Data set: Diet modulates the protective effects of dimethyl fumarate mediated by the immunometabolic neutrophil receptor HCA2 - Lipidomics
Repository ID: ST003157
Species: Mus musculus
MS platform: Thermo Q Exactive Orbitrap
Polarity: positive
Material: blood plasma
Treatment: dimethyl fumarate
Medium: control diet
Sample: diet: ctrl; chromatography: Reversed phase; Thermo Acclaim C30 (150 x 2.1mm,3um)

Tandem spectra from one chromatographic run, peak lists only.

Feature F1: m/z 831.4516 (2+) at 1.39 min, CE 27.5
- 0-8%: 1639.920
- 33-100%: 831.459

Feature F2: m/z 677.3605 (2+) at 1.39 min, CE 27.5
- 0-8%: 111.045,133.086,177.113,1331.740
- 33-100%: 677.367

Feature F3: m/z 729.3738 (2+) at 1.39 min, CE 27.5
- 0-8%: 157.755
- 8-33%: 133.085,1420.792
- 33-100%: 729.380,1419.797

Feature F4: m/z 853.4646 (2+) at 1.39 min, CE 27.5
- 0-8%: 1683.956,1684.950
- 33-100%: 853.472

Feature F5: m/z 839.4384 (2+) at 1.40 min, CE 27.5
- 0-8%: 182.215
- 8-33%: 1640.919
- 33-100%: 839.446,1639.929

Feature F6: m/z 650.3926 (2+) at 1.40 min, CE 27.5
- 0-8%: 95.049,99.044,113.060,131.071,137.060,175.098,195.123,199.097,239.150,243.123,283.176,287.150,327.203,1261.674
- 8-33%: 111.045,155.070,177.113,1260.663
- 33-100%: 133.086

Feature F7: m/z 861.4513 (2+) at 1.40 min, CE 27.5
- 0-8%: 187.107
- 8-33%: 1684.948
- 33-100%: 861.460,1683.955

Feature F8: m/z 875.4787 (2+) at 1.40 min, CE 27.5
- 0-8%: 1727.991,1728.987
- 33-100%: 875.486

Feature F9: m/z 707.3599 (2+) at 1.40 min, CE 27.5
- 0-8%: 152.863
- 8-33%: 133.086,1376.770
- 33-100%: 707.367,1375.770

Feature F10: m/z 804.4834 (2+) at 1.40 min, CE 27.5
- 0-8%: 111.044,113.060,131.071,134.090,137.060,155.071,175.097,195.123,199.097,221.139,239.150,243.124,283.176,327.202,371.228,375.199,1568.858
- 8-33%: 177.113,1569.855,1570.861
- 33-100%: 133.086

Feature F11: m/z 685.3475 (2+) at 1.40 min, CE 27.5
- 0-8%: 147.971,177.113
- 8-33%: 133.085,1332.747
- 33-100%: 685.354,1331.744

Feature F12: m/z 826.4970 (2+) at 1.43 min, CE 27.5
- 0-8%: 137.060,155.071,175.097,199.097,221.139,239.149,243.124,283.176,327.202,371.229
- 8-33%: 131.071,177.113,1611.896,1614.866
- 33-100%: 133.086,1612.882,1613.882

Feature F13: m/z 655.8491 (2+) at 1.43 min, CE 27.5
- 0-8%: 91.952,95.050,99.045,111.045,113.060,130.087,131.071,134.090,137.061,155.071,175.098,177.113,283.178,964.040,1287.725,1288.717
- 8-33%: 133.086
- 33-100%: 655.855

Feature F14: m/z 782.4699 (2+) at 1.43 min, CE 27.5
- 0-8%: 113.059,137.060,155.071,175.097,195.124,221.139,239.150,243.123,287.150,327.203,331.178,371.230,375.203,415.255,419.232,463.255,1526.825
- 8-33%: 111.044,131.071,177.113,283.176,1524.831,1525.825
- 33-100%: 133.086

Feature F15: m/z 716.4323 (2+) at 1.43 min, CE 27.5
- 0-8%: 99.044,111.045,113.060,134.090,137.060,155.070,175.097,195.123,199.097,221.139,239.149,283.175,287.150,327.202,1393.754
- 8-33%: 131.071,177.113
- 33-100%: 133.086

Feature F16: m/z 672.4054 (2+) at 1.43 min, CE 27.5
- 0-8%: 95.050,113.060,131.071,137.061,175.097,195.123,199.097,243.124,287.147,331.176,1305.666
- 8-33%: 111.045,155.071,177.113,239.150,283.176
- 33-100%: 133.086

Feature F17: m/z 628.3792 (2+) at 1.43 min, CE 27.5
- 0-8%: 95.050,111.044,113.060,131.071,137.060,155.071,195.123,239.150,283.176,287.150,1216.634,1217.634
- 8-33%: 87.044,177.113
- 33-100%: 89.060,133.086

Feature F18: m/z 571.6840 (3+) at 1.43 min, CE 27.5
- 8-33%: 122.252,124.338,175.073
- 33-100%: 133.086,177.113,205.137,428.458,435.152,555.855,569.298,599.299,663.364,791.861

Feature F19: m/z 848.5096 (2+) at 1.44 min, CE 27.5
- 0-8%: 137.060,155.070,175.096,221.139,239.150,327.203,371.229,375.203,419.230
- 8-33%: 131.070,177.113,283.176,1655.915,1658.885
- 33-100%: 133.086,1656.912,1657.909

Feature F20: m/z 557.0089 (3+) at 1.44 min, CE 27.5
- 33-100%: 123.623,133.086,141.195,166.538,205.927,262.990,368.925,411.359,795.787,878.992,996.479,1181.764,1290.058

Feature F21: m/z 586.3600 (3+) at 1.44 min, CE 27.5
- 8-33%: 129.923,155.070,218.813,243.124,341.651,366.117,436.840,543.568,907.452
- 33-100%: 133.086,177.113,951.488,1039.543

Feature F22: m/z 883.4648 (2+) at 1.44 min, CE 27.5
- 0-8%: 133.086,192.111
- 8-33%: 1729.969
- 33-100%: 883.473,1727.984,1728.984

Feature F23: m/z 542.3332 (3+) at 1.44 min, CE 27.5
- 33-100%: 116.912,133.085,167.576,177.113,182.829,207.657,214.552,364.082,405.256,430.424,545.494

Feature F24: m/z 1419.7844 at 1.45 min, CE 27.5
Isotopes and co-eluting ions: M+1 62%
- 0-8%: 186.020,298.131,299.259,1091.071,1212.954,1349.080
- 33-100%: 1419.798

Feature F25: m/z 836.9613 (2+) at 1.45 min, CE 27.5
- 8-33%: 177.113,321.133,365.159,409.187,453.214,497.239,673.355,687.643,925.006,977.497,1021.526,1109.565,1215.637,1235.193,1235.685,1236.197,1259.674,1266.021,1303.694,1523.820
- 33-100%: 133.086,541.267,585.290,629.317,1347.726,1391.745,1435.768,1479.827

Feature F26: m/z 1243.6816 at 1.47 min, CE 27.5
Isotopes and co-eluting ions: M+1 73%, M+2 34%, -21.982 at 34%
- 0-8%: 91.948,91.954,105.090,170.205,326.055,496.777,542.429,985.267,1129.120,1199.620
- 33-100%: 1243.691

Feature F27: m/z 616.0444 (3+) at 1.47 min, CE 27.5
- 8-33%: 133.094,140.365,150.550,265.505,279.339,293.060,344.127,383.911,457.728,791.035,956.817
- 33-100%: 133.087,177.111

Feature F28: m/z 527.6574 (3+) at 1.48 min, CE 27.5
- 33-100%: 135.012,161.594,179.011,219.737,235.099,291.062,346.187,440.361,812.241,1027.524,1473.099

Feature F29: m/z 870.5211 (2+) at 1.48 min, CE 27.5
- 0-8%: 131.071,155.071,175.098,193.835,199.096,243.124,283.177,287.149,412.807,1116.956,1117.230
- 8-33%: 177.112,1702.943
- 33-100%: 133.086,1700.942,1701.935

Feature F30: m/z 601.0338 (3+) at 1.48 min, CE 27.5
- 8-33%: 163.465,179.188,192.448,200.924,209.210,248.343,398.452
- 33-100%: 133.086,177.113,299.139,733.482,733.607,820.033,1275.364,1311.040,1468.917,1770.676

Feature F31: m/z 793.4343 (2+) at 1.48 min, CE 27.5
- 8-33%: 111.044,177.112,199.133,321.132,365.159,409.183,453.211,497.237,541.265,585.292,629.314,765.602,793.435,1216.650,1259.653,1260.639,1303.692,1304.679,1347.713,1359.641,1380.638,1391.757,1435.765,1436.760,1444.147
- 33-100%: 133.086,1348.724,1392.754

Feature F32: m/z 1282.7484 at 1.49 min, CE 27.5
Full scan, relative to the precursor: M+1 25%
- 8-33%: 91.955,177.113,255.317,352.702,1218.653
- 33-100%: 89.060,91.949,133.086

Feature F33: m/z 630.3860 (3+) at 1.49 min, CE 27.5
- 8-33%: 151.914,175.730,265.455,273.724,864.506,1067.578,1127.623,1210.919,1254.905,1394.495,1411.754,1491.509
- 33-100%: 133.086,177.112

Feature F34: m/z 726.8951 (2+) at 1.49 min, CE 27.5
- 0-8%: 102.911,113.060,114.432,126.490,131.071,175.097,278.870,451.199,516.925,749.662
- 8-33%: 111.045,177.113,277.104,321.130,365.159,409.184,453.211,497.238,541.260,585.289,1083.552,1127.579,1171.590,1215.618,1259.664,1303.698,1306.858
- 33-100%: 133.086

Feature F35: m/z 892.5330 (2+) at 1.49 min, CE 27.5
- 0-8%: 126.639
- 8-33%: 131.071,152.155,199.134,201.382,297.628,386.514,429.073,887.604
- 33-100%: 133.087,177.113,1744.951,1745.987

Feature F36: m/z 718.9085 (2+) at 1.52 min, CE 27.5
- 8-33%: 110.295,113.061,137.059,177.113,197.371,291.425,291.776,305.158,349.185,393.210,525.292,1136.016,1155.635
- 33-100%: 133.086

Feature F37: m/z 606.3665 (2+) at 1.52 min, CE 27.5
- 8-33%: 142.822,164.735,233.933,251.406,434.668,451.510,728.300,1092.367
- 33-100%: 89.060,91.949,91.954,133.087

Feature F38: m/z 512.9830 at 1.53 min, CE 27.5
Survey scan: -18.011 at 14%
- 0-8%: 105.111,495.323
- 8-33%: 91.951,185.078
- 33-100%: 104.107,184.074

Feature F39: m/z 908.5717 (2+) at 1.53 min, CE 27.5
- 8-33%: 155.070,168.804,177.218,180.701,190.230,285.142,389.142,1606.066
- 33-100%: 133.086,177.112,323.260,778.951,1629.573,1778.005

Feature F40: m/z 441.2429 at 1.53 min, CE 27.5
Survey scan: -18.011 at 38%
- 0-8%: 53.060,56.941,56.990,67.065,292.776
- 8-33%: 91.949
- 33-100%: 441.247

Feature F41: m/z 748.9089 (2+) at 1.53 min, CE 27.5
- 8-33%: 117.916,136.020,158.878,177.114,227.052,229.682,251.565,321.740,365.158,497.239,541.270,585.294,623.014,642.288,655.219,677.877,963.171,1050.010,1083.523,1168.684,1257.425,1259.646
- 33-100%: 133.086,1215.631

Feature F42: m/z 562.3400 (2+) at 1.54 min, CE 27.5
- 8-33%: 133.087,139.352,186.002,358.406,521.167
- 33-100%: 91.951

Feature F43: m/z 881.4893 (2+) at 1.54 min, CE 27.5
- 8-33%: 139.402,158.016,194.117
- 33-100%: 133.086,702.469

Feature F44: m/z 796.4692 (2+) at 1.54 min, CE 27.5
- 0-8%: 131.071,139.186,180.440
- 8-33%: 111.045,113.060,134.090,155.070,173.269,177.113,180.533,198.057,225.741,1140.315,1553.879
- 33-100%: 133.086,1552.898

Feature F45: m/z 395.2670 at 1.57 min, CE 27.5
- 8-33%: 151.163
- 33-100%: 91.949,91.955,219.175,354.033,378.245,378.747

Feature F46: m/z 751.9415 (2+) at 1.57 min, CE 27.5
- 0-8%: 113.060,117.092,130.086,137.060,165.364,197.369,286.588,392.161,427.167
- 8-33%: 131.071,134.090,177.113,239.148,1465.807
- 33-100%: 133.086

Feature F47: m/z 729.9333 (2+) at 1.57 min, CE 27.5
- 0-8%: 110.699,126.949,128.591,169.307,195.123,261.687,283.175,366.720,396.707,416.201,790.383,971.155
- 8-33%: 111.045,131.071,134.090,155.071,177.113,239.150
- 33-100%: 133.087

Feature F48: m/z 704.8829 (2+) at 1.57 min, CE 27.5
- 8-33%: 118.605,156.364,192.629,271.886,518.862
- 33-100%: 133.086,177.112,315.080,412.961

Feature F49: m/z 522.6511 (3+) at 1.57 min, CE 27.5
- 33-100%: 177.999,190.019,280.426,297.931,323.633,455.763,461.535,486.264,504.967,602.239,1157.987,1243.288,1331.089,1341.088

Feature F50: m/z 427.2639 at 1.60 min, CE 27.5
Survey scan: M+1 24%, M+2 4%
- 0-8%: 427.147
- 33-100%: 427.268

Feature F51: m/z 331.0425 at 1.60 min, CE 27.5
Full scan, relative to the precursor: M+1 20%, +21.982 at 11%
- 8-33%: 91.951,131.164,199.077,237.077,261.075,266.082,269.044,289.061,310.071,312.075,331.044
- 33-100%: 225.055,243.066,287.055,305.067
